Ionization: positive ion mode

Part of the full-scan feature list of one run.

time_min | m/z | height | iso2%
7.09 | 111.520 | 1.1e1 | -
7.09 | 143.961 | 1.4e1 | -
7.09 | 201.015 | 1.4e1 | -
7.10 | 646.294 | 1.7e1 | -
7.11 | 115.965 | 2.4e1 | -
7.12 | 645.300 | 3.6e1 | -
7.13 | 352.221 | 5.8e1 | -
7.13 | 257.192 | 3.9e1 | -
7.13 | 102.092 | 2.1e1 | -
7.13 | 107.085 | 1.0e1 | -
7.13 | 356.059 | 1.0e1 | -
7.14 | 307.092 | 4.6e1 | -
7.14 | 367.191 | 4.1e1 | -
7.14 | 196.144 | 2.7e1 | -
7.15 | 360.281 | 4.1e1 | -
7.15 | 167.146 | 1.7e1 | -
7.16 | 186.959 | 3.6e1 | -
7.16 | 159.118 | 3.5e1 | -
7.17 | 374.297 | 4.3e1 | -
7.17 | 692.357 | 2.0e1 | -
7.17 | 150.134 | 1.1e1 | -
7.18 | 385.160 | 5.7e1 | -
7.18 | 387.151 | 3.6e1 | -
7.18 | 213.153 | 3.4e1 | -
7.18 | 505.365 | 3.4e1 | -
7.18 | 708.377 | 3.0e1 | -
7.18 | 163.045 | 2.1e1 | -
7.18 | 111.978 | 1.4e1 | -
7.19 | 257.197 | 4.6e1 | -
7.19 | 177.132 | 4.2e1 | -
7.19 | 277.214 | 2.0e1 | -
7.19 | 621.443 | 1.7e1 | -
7.19 | 158.010 | 1.1e1 | -
7.20 | 308.096 | 1.6e1 | -
7.23 | 186.957 | 4.8e1 | -
7.23 | 497.152 | 2.9e1 | -
7.25 | 112.016 | 4.5e1 | -
7.25 | 159.973 | 1.1e1 | -
7.26 | 201.010 | 1.3e1 | -
7.29 | 616.299 | 1.0e1 | -
7.30 | 115.970 | 2.5e1 | -
7.30 | 275.208 | 1.3e1 | -
7.31 | 100.511 | 1.7e1 | -
7.31 | 114.973 | 1.3e1 | -
7.31 | 139.988 | 1.9e1 | -
7.31 | 112.963 | 1.7e1 | -
7.31 | 159.966 | 1.7e1 | -
7.31 | 117.962 | 1.2e1 | -
7.33 | 154.992 | 2.7e1 | -
7.36 | 156.971 | 1.5e1 | -
7.37 | 130.967 | 6.5e1 | -
7.37 | 158.006 | 1.4e1 | -
7.37 | 115.966 | 2.9e1 | -
7.37 | 114.968 | 1.2e1 | -
7.38 | 111.982 | 2.4e1 | -
7.41 | 171.997 | 1.6e1 | -
7.42 | 113.016 | 1.0e1 | -
7.43 | 186.959 | 4.6e1 | -
7.43 | 100.509 | 2.0e1 | -
7.43 | 145.930 | 1.4e1 | -
7.43 | 473.138 | 1.3e1 | -
7.44 | 110.019 | 2.7e1 | -
7.47 | 114.974 | 1.8e1 | -
7.48 | 241.889 | 1.4e1 | -
7.48 | 156.967 | 1.1e1 | -
7.48 | 117.958 | 1.4e1 | -
7.49 | 112.960 | 1.8e1 | -
7.49 | 112.516 | 1.1e1 | -
7.50 | 238.068 | 2.3e1 | -
7.51 | 154.993 | 2.5e1 | -
7.51 | 143.964 | 1.4e1 | -
7.51 | 111.519 | 1.1e1 | -
7.52 | 169.979 | 1.7e1 | -
7.53 | 130.968 | 5.3e1 | -
7.54 | 147.121 | 4.3e1 | -
7.55 | 278.226 | 6.0e1 | -
7.55 | 267.070 | 4.2e1 | -
7.55 | 685.452 | 3.2e1 | -
7.55 | 596.307 | 2.5e1 | -
7.55 | 160.120 | 1.0e1 | -
7.55 | 617.309 | 9.1e0 | -
7.56 | 147.117 | 4.6e1 | -
7.56 | 135.116 | 3.1e1 | -
7.56 | 259.212 | 1.8e1 | -
7.56 | 154.998 | 1.8e1 | -
7.56 | 179.144 | 1.4e1 | -
7.57 | 150.137 | 1.7e1 | -
7.58 | 201.013 | 1.1e1 | -
7.58 | 817.340 | 1.0e1 | -
7.59 | 110.017 | 1.7e1 | -
7.60 | 367.007 | 1.0e1 | -
7.62 | 159.116 | 5.9e1 | -
7.62 | 712.405 | 4.5e1 | -
7.62 | 489.360 | 3.8e1 | -
7.62 | 171.105 | 3.1e1 | -
7.62 | 367.155 | 3.0e1 | -
7.62 | 125.099 | 1.5e1 | -
7.62 | 768.328 | 1.4e1 | -
7.63 | 683.483 | 4.3e1 | -
7.63 | 376.311 | 4.1e1 | -
7.63 | 389.163 | 4.0e1 | -
7.63 | 167.146 | 3.9e1 | -
7.63 | 685.463 | 3.5e1 | -
7.63 | 1098.581 | 3.0e1 | -
7.63 | 779.317 | 1.1e1 | -
7.64 | 111.082 | 1.2e1 | -
7.64 | 133.104 | 4.2e1 | -
7.64 | 100.507 | 1.6e1 | -
7.65 | 107.087 | 1.9e1 | -
7.66 | 121.103 | 2.1e1 | -
7.66 | 147.120 | 1.6e1 | -
7.67 | 145.931 | 1.7e1 | -
7.67 | 215.161 | 1.1e1 | -
7.68 | 162.136 | 5.9e1 | -
7.68 | 113.098 | 9.1e0 | -
7.69 | 139.991 | 1.3e1 | -
7.70 | 280.095 | 2.2e1 | -
7.70 | 111.523 | 1.3e1 | -
7.71 | 239.074 | 3.2e1 | -
7.71 | 110.019 | 2.2e1 | -
7.71 | 227.127 | 2.0e1 | -
7.71 | 309.107 | 1.9e1 | -
7.72 | 119.088 | 4.3e1 | -
7.72 | 487.244 | 3.3e1 | -
7.72 | 105.072 | 2.3e1 | -
7.72 | 751.327 | 1.3e1 | -
7.73 | 162.140 | 6.2e1 | -
7.73 | 137.136 | 4.4e1 | -
7.73 | 749.306 | 3.4e1 | -
7.73 | 109.104 | 1.0e1 | -
7.73 | 311.108 | 9.1e0 | -
7.74 | 137.133 | 4.7e1 | -
7.75 | 111.983 | 2.0e1 | -
7.76 | 184.987 | 1.6e1 | -
7.76 | 201.006 | 1.4e1 | -
7.77 | 258.897 | 1.0e1 | -
7.79 | 241.883 | 1.7e1 | -
7.79 | 156.972 | 1.5e1 | -
7.80 | 130.968 | 6.1e1 | -
7.80 | 112.519 | 1.0e1 | -
7.81 | 186.958 | 5.4e1 | -
7.81 | 128.955 | 5.0e1 | -
7.81 | 201.009 | 1.9e1 | -
7.82 | 102.094 | 2.0e1 | -
7.82 | 145.930 | 1.7e1 | -
7.82 | 111.523 | 1.6e1 | -
7.83 | 114.975 | 1.2e1 | -
7.85 | 112.959 | 1.4e1 | -
7.86 | 102.015 | 1.0e1 | -
7.87 | 102.091 | 1.7e1 | -
7.90 | 551.322 | 1.3e1 | -
7.90 | 679.296 | 1.1e1 | -
7.91 | 567.329 | 6.3e1 | -
7.91 | 100.509 | 2.3e1 | -
7.92 | 186.962 | 5.4e1 | -
7.92 | 169.984 | 2.0e1 | -
7.92 | 532.306 | 1.3e1 | -
7.92 | 636.239 | 1.2e1 | -
7.93 | 111.984 | 2.5e1 | -
7.93 | 143.960 | 1.7e1 | -
7.95 | 602.368 | 1.4e1 | -
7.95 | 185.989 | 1.0e1 | -
7.97 | 257.229 | 2.8e1 | -
7.97 | 169.977 | 2.0e1 | -
7.97 | 602.353 | 1.9e1 | -
7.97 | 114.974 | 1.1e1 | -
7.99 | 531.299 | 3.8e1 | -
7.99 | 165.990 | 1.2e1 | -
8.00 | 301.254 | 5.0e1 | -
8.00 | 607.308 | 2.1e1 | -
8.00 | 112.518 | 1.1e1 | -
8.01 | 113.016 | 1.0e1 | -
8.03 | 299.239 | 1.4e1 | -
8.03 | 236.951 | 1.1e1 | -
8.03 | 557.180 | 9.1e0 | -
8.06 | 130.001 | 1.0e1 | -
8.08 | 115.968 | 2.6e1 | -
8.08 | 184.988 | 1.8e1 | -
8.08 | 114.977 | 1.0e1 | -
8.10 | 102.093 | 2.0e1 | -
8.10 | 145.934 | 1.4e1 | -
8.10 | 140.992 | 1.3e1 | -
8.14 | 184.982 | 1.8e1 | -
8.14 | 111.518 | 1.2e1 | -
8.15 | 241.887 | 1.7e1 | -
8.17 | 113.019 | 1.2e1 | -
8.18 | 112.955 | 1.5e1 | -
8.18 | 126.960 | 1.0e1 | -
8.19 | 111.984 | 3.2e1 | -
8.22 | 114.974 | 1.6e1 | -
8.23 | 115.965 | 2.7e1 | -
8.23 | 159.963 | 1.5e1 | -
8.23 | 169.969 | 1.0e1 | -
8.25 | 158.003 | 1.7e1 | -
8.25 | 156.973 | 1.5e1 | -
8.26 | 139.989 | 2.0e1 | -
8.26 | 143.962 | 1.9e1 | -
8.26 | 102.095 | 1.1e1 | -
8.31 | 111.518 | 1.7e1 | -
8.32 | 201.010 | 1.5e1 | -
